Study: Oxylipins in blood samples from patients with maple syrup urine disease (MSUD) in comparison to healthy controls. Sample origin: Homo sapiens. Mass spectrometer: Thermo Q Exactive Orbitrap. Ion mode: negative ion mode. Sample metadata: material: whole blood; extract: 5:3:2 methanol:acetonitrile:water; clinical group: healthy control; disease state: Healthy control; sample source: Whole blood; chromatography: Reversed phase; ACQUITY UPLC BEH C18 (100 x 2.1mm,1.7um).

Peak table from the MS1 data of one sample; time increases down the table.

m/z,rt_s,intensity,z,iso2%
586.905,33,1.3e5,-,-
286.957,33,1.3e5,-,-
252.901,33,1.2e5,-,-
450.894,33,1.1e5,-,-
253.965,33,1.1e5,-,-
287.970,33,1.1e5,-,-
507.874,33,1.0e5,-,-
217.962,33,9.6e4,-,-
358.945,33,4.8e5,-,-
474.922,33,4.6e5,1,-
434.872,33,4.4e5,-,-
618.861,33,4.3e5,1,55
118.965,33,4.2e5,-,-
602.883,33,4.2e5,1,61
473.926,33,4.2e5,-,-
292.930,33,4.1e5,-,-
548.853,33,4.0e5,-,-
406.910,33,3.7e5,-,-
504.880,33,3.4e5,1,50
630.878,33,3.4e5,1,72
646.855,33,2.9e5,1,48
390.934,33,2.8e5,-,-
614.900,33,2.7e5,1,57
360.941,33,2.6e5,-,-
308.906,33,2.6e5,-,-
760.836,33,2.5e5,-,-
102.987,33,2.3e5,-,-
336.914,33,2.3e5,-,-
522.854,33,2.2e5,1,-
520.892,33,2.2e5,-,-
266.925,33,2.2e5,-,-
392.888,33,2.1e5,-,-
762.835,33,2.0e5,-,-
394.885,33,2.0e5,-,-
761.837,33,1.9e5,-,-
332.963,33,1.8e5,-,-
776.814,33,1.8e5,-,-
746.858,33,1.8e5,1,-
334.952,33,1.7e5,-,-
424.851,33,1.7e5,-,-
296.890,33,1.7e5,-,-
744.858,33,1.7e5,-,-
426.919,33,1.7e5,-,-
384.960,33,1.6e5,-,-
662.833,33,1.6e5,-,-
536.868,33,1.6e5,-,-
745.859,33,1.5e5,-,-
210.949,33,1.4e5,-,-
538.831,33,1.4e5,-,-
310.871,33,1.3e5,-,-
343.001,33,1.3e5,-,-
409.874,33,1.3e5,-,-
634.838,33,1.2e5,-,-
311.970,33,1.2e5,-,-
189.007,33,1.2e5,-,-
254.899,33,1.2e5,-,-
364.901,33,1.2e5,-,-
269.960,33,1.1e5,-,-
714.843,33,1.1e5,-,-
427.920,33,1.1e5,-,-
410.872,33,1.1e5,-,-
400.938,33,1.0e5,-,-
336.949,33,9.8e4,-,-
350.929,33,9.4e4,-,-
150.953,33,8.9e4,-,-
178.948,34,3.8e5,-,-
260.942,34,2.5e5,-,-
322.933,34,2.3e5,-,-
422.887,34,2.1e5,-,-
303.947,34,1.6e5,-,-
374.922,34,1.5e5,-,-
286.975,34,1.2e5,-,-
359.044,34,2.9e5,-,-
600.863,34,2.7e5,-,-
584.885,34,2.1e5,-,-
616.839,34,1.8e5,-,-
540.914,34,1.4e5,-,-
236.932,34,1.4e5,-,-
173.030,34,1.2e5,-,-
698.865,34,1.0e5,-,-
204.114,34,8.8e4,-,-
426.932,34,3.3e5,1,-
454.927,34,3.3e5,1,35
373.059,34,2.8e5,-,-
556.892,34,2.6e5,1,-
222.037,34,2.6e5,-,-
572.870,34,1.5e5,-,-
538.890,35,5.3e5,-,-
638.829,35,4.6e5,-,-
622.853,35,4.2e5,-,-
232.922,35,3.8e5,-,-
606.878,35,3.1e5,-,-
442.909,35,1.7e5,-,-
476.921,35,2.8e5,-,-
258.918,35,4.7e5,-,-
222.049,35,2.8e5,-,-
368.886,36,4.9e5,-,-
218.934,36,4.8e5,-,-
322.893,36,4.2e5,-,-
384.861,36,4.1e5,-,-
